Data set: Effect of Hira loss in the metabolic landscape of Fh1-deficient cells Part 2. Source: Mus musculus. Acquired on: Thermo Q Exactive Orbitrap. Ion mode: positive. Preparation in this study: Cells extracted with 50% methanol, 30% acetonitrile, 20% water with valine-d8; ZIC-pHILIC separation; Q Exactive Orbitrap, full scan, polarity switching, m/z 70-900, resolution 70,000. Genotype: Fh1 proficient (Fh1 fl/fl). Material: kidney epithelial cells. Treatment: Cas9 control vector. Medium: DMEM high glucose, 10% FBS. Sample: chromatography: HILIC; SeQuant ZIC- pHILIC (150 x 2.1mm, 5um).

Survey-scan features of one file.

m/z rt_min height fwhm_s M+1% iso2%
528.940 13.67 3.4e5 25 - -
779.244 13.67 2.2e5 33 - -
212.109 13.70 2.6e5 57 - -
214.647 13.70 2.1e5 14 - -
212.078 13.70 1.9e5 18 - -
702.898 13.70 1.6e5 19 - -
779.518 13.72 6.9e5 14 - -
212.106 13.72 5.1e5 48 - -
779.336 13.72 3.1e5 32 - -
523.971 13.72 3.0e5 19 - -
831.195 13.72 2.2e5 24 - -
504.007 13.72 2.1e5 17 - -
212.066 13.72 2.0e5 6 - -
305.159 13.72 1.6e5 71 - -
400.244 13.74 4.7e5 318 - -
212.127 13.74 3.5e5 20 - -
547.972 13.74 3.1e5 17 - -
212.062 13.74 2.8e5 15 - -
212.081 13.74 2.8e5 35 - -
659.592 13.74 2.5e5 8 - -
506.959 13.76 1.3e6 22 10 -
212.112 13.76 1.8e5 11 - -
819.046 13.76 1.7e5 11 - -
310.008 13.76 1.3e5 8 - -
626.904 13.76 1.2e5 17 - -
828.256 13.76 1.2e5 8 - -
444.031 13.78 7.2e5 19 - -
503.006 13.78 5.3e5 18 - -
779.882 13.78 2.8e5 39 - -
659.747 13.78 2.2e5 37 - -
604.919 13.78 1.9e5 18 - -
466.013 13.78 1.2e5 19 - -
599.978 13.78 1.2e5 20 - -
183.102 13.78 1.2e5 181 - -
369.249 13.80 1.1e6 13 18 -
98.984 13.80 7.7e5 15 - -
185.128 13.80 5.1e5 13 17 -
857.567 13.80 2.1e5 13 - -
857.670 13.80 1.8e5 18 - -
212.181 13.80 1.8e5 30 - -
262.050 13.80 1.4e5 33 - -
606.084 13.84 2.3e5 9 - -
202.180 13.84 1.3e5 298 - -
357.249 13.89 1.4e6 14 21 -
212.078 13.89 1.5e5 8 - -
779.609 13.91 4.8e5 9 - -
831.281 13.91 1.9e5 18 - -
179.128 13.93 7.3e5 14 19 -
830.945 13.99 2.6e5 8 - -
212.010 13.99 1.4e5 37 - -
831.363 14.01 2.0e5 13 - -
659.670 14.03 2.0e5 13 - -
372.035 14.03 1.8e5 10 - -
243.158 14.07 4.7e5 14 25 -
202.647 14.07 1.3e5 13 - -
505.975 14.10 5.4e5 22 - -
404.287 14.10 1.2e5 8 - -
98.984 14.12 8.4e5 25 - -
212.075 14.12 1.3e5 8 - -
424.102 14.14 1.5e5 8 - -
835.205 14.14 1.4e5 11 - -
603.937 14.14 1.3e5 23 - -
484.995 14.16 2.9e5 22 35 -
174.124 14.16 1.8e5 11 - -
212.129 14.20 1.9e5 23 - -
831.030 14.22 3.1e5 14 - -
94.065 14.22 1.5e5 23 - -
527.956 14.22 1.2e5 22 - -
132.077 14.24 8.8e5 5 - -
137.066 14.24 5.6e5 11 - -
258.110 14.24 4.3e5 5 - -
137.115 14.24 1.5e5 11 - -
112.051 14.24 1.2e5 57 - -
618.324 14.27 1.5e5 9 - -
793.398 14.29 1.2e5 11 - -
221.138 14.35 1.5e5 337 - -
116.071 14.37 6.0e5 19 - -
133.097 14.39 6.7e5 15 - -
405.009 14.39 5.9e5 9 - -
186.124 14.39 3.3e5 15 - -
422.036 14.39 2.5e5 10 - -
250.038 14.39 1.9e5 9 - -
767.259 14.39 1.3e5 21 - -
598.068 14.41 1.5e6 10 20 7
603.023 14.41 6.4e5 10 - -
581.041 14.41 2.6e5 8 - -
625.005 14.43 1.8e5 10 - -
255.097 14.46 5.5e5 16 - -
115.087 14.46 1.3e5 19 - -
98.984 14.48 7.5e5 10 - -
144.102 14.48 7.4e5 13 - -
831.113 14.48 2.1e5 15 - -
322.993 14.48 1.3e5 36 - -
618.324 14.50 1.2e5 13 - -
342.202 14.52 2.0e5 91 - -
372.216 14.52 1.7e5 13 - -
710.220 14.52 1.5e5 29 - -
362.985 14.52 1.5e5 39 - -
341.003 14.52 1.4e5 37 - -
222.170 14.54 1.5e5 290 - -
212.009 14.54 1.2e5 22 - -
212.125 14.56 1.5e5 8 - -
212.060 14.56 1.3e5 8 - -
709.934 14.56 1.3e5 42 - -
779.792 14.60 1.2e5 25 - -
212.078 14.62 1.2e5 23 - -
545.981 14.67 2.0e5 31 - -
779.700 14.67 1.9e5 8 - -
432.257 14.67 1.9e5 11 - -
523.998 14.69 8.1e5 34 14 -
216.632 14.69 5.8e5 15 19 -
98.984 14.73 7.5e5 25 - -
212.078 14.77 1.2e5 10 - -
714.643 14.80 1.6e5 23 - -
262.907 14.90 3.1e5 44 - -
212.067 14.90 1.2e5 8 - -
212.009 14.92 1.2e5 10 - -
831.111 14.94 1.3e5 18 - -
164.930 14.96 1.7e5 46 - -
831.028 14.99 1.5e5 22 - -
714.724 15.01 1.6e5 11 - -
261.121 15.01 1.4e5 70 - -
325.161 15.03 1.8e5 16 - -
830.862 15.03 1.2e5 16 - -
203.007 15.05 1.8e5 56 - -
128.953 15.05 1.3e5 33 - -
354.035 15.07 1.4e5 48 - -
212.125 15.09 1.9e5 10 - -
831.196 15.09 1.6e5 22 - -
98.984 15.11 7.7e5 11 - -
382.200 15.15 2.1e5 44 - -
212.063 15.18 1.9e5 24 - -
212.130 15.18 1.6e5 13 - -
618.198 15.20 2.1e5 13 - -
787.013 15.20 1.8e5 10 - -
709.936 15.20 1.3e5 6 - -
706.225 15.20 1.2e5 27 - -
191.077 15.22 3.7e5 15 - -
212.081 15.22 2.7e5 28 - -
270.148 15.22 2.3e5 49 - -
387.030 15.22 2.3e5 19 - -
212.087 15.24 5.7e5 65 - -
188.139 15.24 2.8e5 10 - -
399.144 15.24 2.8e5 23 - -
212.059 15.24 1.4e5 8 - -
357.253 15.24 1.4e5 13 - -
569.288 15.24 1.3e5 10 - -
212.074 15.24 1.3e5 13 - -
617.822 15.24 1.2e5 17 - -
267.071 15.24 1.2e5 14 - -
405.172 15.24 1.2e5 15 - -
311.035 15.24 1.2e5 17 - -
84.081 15.26 9.2e5 12 - -
129.102 15.26 8.4e5 13 - -
98.984 15.26 7.8e5 9 - -
340.190 15.26 5.8e5 13 - -
129.139 15.26 5.3e5 15 - -
293.218 15.26 3.6e5 9 - -
203.223 15.26 3.4e5 12 - -
212.109 15.26 2.6e5 32 - -
212.078 15.26 1.9e5 27 - -
112.076 15.26 1.3e5 13 - -
169.095 15.28 1.3e6 15 - -
212.105 15.28 6.3e5 32 - -
188.176 15.28 4.6e5 52 - -
289.053 15.28 3.0e5 17 - -
212.012 15.28 2.2e5 61 - -
112.112 15.28 1.9e5 17 - -
425.178 15.28 1.4e5 19 - -
101.107 15.28 1.2e5 20 - -
618.072 15.30 2.6e5 9 - -
705.938 15.30 1.4e5 10 - -
168.069 15.30 1.4e5 37 - -
212.180 15.34 1.9e5 67 - -
98.984 15.37 8.3e5 6 - -
88.076 15.37 7.7e5 192 - -
128.071 15.37 2.7e5 111 - -
315.158 15.39 7.3e5 74 14 -
445.165 15.39 3.3e5 28 - -
193.134 15.41 1.6e5 345 - -
763.403 15.43 1.5e5 15 - -
212.112 15.43 1.4e5 20 - -
253.179 15.47 1.6e5 242 - -
252.163 15.49 4.1e5 14 37 -
212.064 15.49 1.7e5 27 - -
88.112 15.56 2.9e5 364 - -
708.802 15.58 1.2e5 15 - -
175.109 15.60 3.9e5 18 - -
175.140 15.60 2.0e5 4 - -
95.060 15.60 1.9e5 229 - -
176.989 15.60 1.3e5 288 - -
175.108 15.62 3.4e5 8 - -
831.113 15.62 2.5e5 32 - -
706.082 15.62 2.1e5 8 - -
597.294 15.62 1.7e5 19 - -
708.872 15.62 1.4e5 13 - -
709.790 15.62 1.3e5 33 - -
98.984 15.64 8.4e5 18 - -
709.016 15.64 2.0e5 9 - -
215.023 15.64 1.7e5 325 - -
158.092 15.66 5.9e5 16 - -
368.196 15.66 4.0e5 16 - -
317.060 15.66 2.4e5 15 - -
157.108 15.66 1.3e5 14 - -
295.078 15.68 3.4e5 15 - -
349.230 15.68 2.2e5 8 - -
203.223 15.68 1.7e5 11 - -
617.821 15.68 1.4e5 20 - -
176.116 15.71 1.5e6 16 7 -
197.101 15.71 1.1e6 14 - -
130.097 15.71 6.4e5 16 - -
175.130 15.71 3.2e5 11 - -
219.083 15.71 2.5e5 14 - -
175.125 15.73 4.9e5 18 - -
129.139 15.73 4.7e5 15 - -
116.071 15.73 4.5e5 21 - -
175.057 15.73 2.1e5 14 - -
175.183 15.73 2.1e5 20 - -
112.087 15.73 1.5e5 78 - -
175.135 15.73 1.2e5 5 - -
157.170 15.75 5.2e5 248 - -
127.098 15.75 1.7e5 19 - -
175.147 15.75 1.4e5 11 - -
122.096 15.75 1.2e5 74 - -
332.999 15.77 4.3e5 383 - -
117.091 15.77 2.0e5 305 - -
177.112 15.77 1.2e5 132 - -
212.061 15.77 1.2e5 27 - -
175.127 15.79 3.9e5 6 - -
212.105 15.81 3.7e5 15 - -
831.195 15.83 1.7e5 32 - -
763.399 15.85 1.8e5 13 - -
763.322 15.87 1.5e5 14 - -
400.223 15.87 1.4e5 13 - -
189.135 15.89 1.4e6 13 8 -
348.028 15.89 1.4e5 125 - -
212.118 15.92 2.5e5 80 - -
279.159 15.96 4.0e5 379 - -
212.081 15.96 1.5e5 17 - -
212.106 15.98 3.7e5 54 - -
763.477 15.98 1.3e5 19 - -
247.227 16.00 1.4e5 147 - -
709.934 16.00 1.2e5 8 - -
830.863 16.02 1.2e5 14 - -
212.063 16.04 1.3e5 41 - -
212.077 16.04 1.2e5 30 - -
203.007 16.06 1.9e5 117 - -
98.984 16.11 8.3e5 18 - -
708.944 16.11 1.3e5 35 - -
212.109 16.13 1.7e5 109 - -
98.984 16.23 7.7e5 6 - -
708.872 16.23 1.7e5 61 - -
710.078 16.26 1.3e5 10 - -
212.081 16.28 1.7e5 49 - -
123.040 16.30 4.6e5 220 - -
98.984 16.32 8.1e5 10 - -
709.015 16.32 2.1e5 13 - -
183.102 16.36 1.2e5 152 - -
830.946 16.38 1.4e5 29 - -
212.124 16.40 1.2e5 25 - -
708.945 16.43 2.5e5 17 - -
210.170 16.45 1.4e5 334 - -
787.080 16.47 1.7e5 13 - -
763.322 16.55 1.8e5 9 - -
831.195 16.55 1.6e5 13 - -
212.010 16.55 1.4e5 89 - -
618.198 16.57 1.3e5 15 - -
146.081 16.68 1.6e5 122 - -
212.065 16.72 1.7e5 17 - -
709.014 16.72 1.5e5 18 - -
763.477 16.72 1.4e5 13 - -
262.907 16.74 2.7e5 115 - -
831.113 16.74 2.0e5 19 - -
277.199 16.74 1.6e5 120 - -
763.247 16.74 1.2e5 12 - -
710.079 16.76 1.2e5 36 - -
234.133 16.76 1.2e5 74 - -
763.401 16.81 1.5e5 12 - -
223.954 16.83 1.3e5 101 - -
236.113 16.87 1.5e5 243 - -
98.984 16.89 8.5e5 17 - -
276.196 16.92 7.0e5 351 - -
831.028 16.92 1.6e5 13 - -
79.021 16.94 1.3e6 103 - -
332.005 16.94 4.1e5 386 - -
88.076 16.96 8.3e5 101 - -
98.984 16.96 7.9e5 6 - -
177.054 16.96 1.8e5 237 - -
254.994 16.96 1.5e5 197 - -
252.003 16.98 1.4e5 59 - -
708.801 16.98 1.3e5 23 - -
212.112 17.00 1.2e5 13 - -
167.107 17.00 1.2e5 337 - -
618.073 17.02 1.7e5 47 - -
164.067 17.04 3.9e5 223 - -
212.106 17.07 3.7e5 59 - -
100.039 17.07 1.4e5 285 - -
142.948 17.13 6.2e5 138 - -
354.035 17.15 1.4e5 116 - -
236.073 17.17 2.3e5 139 - -
98.984 17.21 8.4e5 23 - -
149.023 17.21 5.5e5 381 - -
241.154 17.21 5.0e5 379 - -
344.034 17.21 3.6e5 336 - -
212.180 17.21 1.2e5 31 - -
174.992 17.26 3.0e5 391 - -
216.066 17.26 2.1e5 115 - -
287.149 17.26 1.7e5 180 - -
212.118 17.32 1.6e5 41 - -
143.040 17.34 2.0e5 112 - -
150.112 17.36 1.4e5 280 - -
89.060 17.38 1.2e5 286 - -
116.107 17.38 1.2e5 296 - -
346.031 17.41 3.6e5 337 - -
250.051 17.43 5.1e5 98 - -
235.080 17.45 3.7e5 125 - -
111.067 17.45 1.8e5 287 - -
256.165 17.45 1.8e5 249 - -
830.947 17.45 1.5e5 27 - -
222.921 17.47 1.3e5 60 - -
98.984 17.51 8.2e5 10 - -
217.107 17.51 3.6e5 352 - -
462.146 17.55 1.6e5 225 38 -
98.984 17.62 8.1e5 19 - -
186.944 17.62 1.6e5 32 - -
164.930 17.64 7.9e5 41 - -
186.912 17.64 3.6e5 8 - -
204.922 17.64 1.7e5 8 - -
140.971 17.64 1.5e5 52 - -
180.964 17.64 1.5e5 9 - -
284.889 17.64 1.4e5 54 - -
202.922 17.64 1.2e5 20 - -
306.871 17.64 1.2e5 17 - -
226.904 17.66 4.6e5 6 - -
266.897 17.66 2.9e5 6 - -
226.936 17.66 1.6e5 6 - -
292.908 17.66 1.5e5 6 - -
203.223 17.68 3.4e5 47 - -
425.214 17.68 1.9e5 120 - -
79.021 17.70 1.3e6 22 - -
72.081 17.70 3.4e5 34 - -
89.107 17.70 3.2e5 22 - -
261.121 17.70 2.2e5 112 - -
112.112 17.73 2.9e5 48 - -
405.199 17.73 1.5e5 16 - -
152.128 17.75 1.8e5 182 - -
253.059 17.77 1.7e5 19 - -
201.110 17.77 1.5e5 7 - -
243.120 17.77 1.3e5 10 - -
230.144 17.79 2.2e5 16 - -
128.913 17.81 7.0e5 9 - -
273.167 17.81 4.5e5 30 - -
252.025 17.81 3.2e5 7 - -
256.059 17.81 3.0e5 14 - -
292.876 17.81 1.6e5 10 - -
128.943 17.85 7.2e5 20 - -
705.839 17.85 5.4e5 12 - -
770.313 17.85 3.3e5 11 - -
637.796 17.85 3.1e5 10 - -
656.833 17.85 3.0e5 15 - -
213.110 17.85 2.9e5 12 - -
488.842 17.85 2.8e5 15 - -
186.957 17.85 2.3e5 6 - -
804.758 17.87 1.3e6 14 - -
185.115 17.87 9.7e5 21 - -
527.887 17.87 6.9e5 15 - -
209.973 17.87 6.8e5 18 - -
791.794 17.87 6.4e5 16 - -
802.783 17.87 4.2e5 14 - -
645.811 17.87 3.3e5 9 - -
234.902 17.87 3.3e5 16 - -
302.905 17.87 3.0e5 14 - -
572.820 17.87 3.0e5 11 - -
583.810 17.87 2.9e5 10 - -
250.949 17.87 2.9e5 14 - -
310.207 17.87 2.3e5 15 - -
655.331 17.87 2.2e5 9 - -
356.913 17.87 2.1e5 9 - -
274.865 17.87 1.9e5 11 - -
613.339 17.87 1.9e5 11 - -
234.819 17.87 1.5e5 11 - -
292.921 17.87 1.3e5 10 - -
169.980 17.89 1.1e6 18 - -
601.847 17.89 1.1e6 14 - -
612.838 17.89 1.0e6 9 - -
864.785 17.89 9.0e5 11 14 -
718.802 17.89 6.8e5 12 - -
171.099 17.89 6.4e5 11 - -
541.820 17.89 5.9e5 5 - -
771.784 17.89 5.1e5 9 - -
667.793 17.89 4.8e5 10 - -
550.838 17.89 4.6e5 10 - -
823.296 17.89 4.3e5 8 117 -
656.802 17.89 4.3e5 9 - -
728.322 17.89 4.2e5 12 69 -
747.829 17.89 4.1e5 13 - -
559.856 17.89 4.0e5 12 - -
885.296 17.89 3.5e5 12 174 -
813.776 17.89 3.5e5 11 - -
675.340 17.89 3.3e5 8 - -
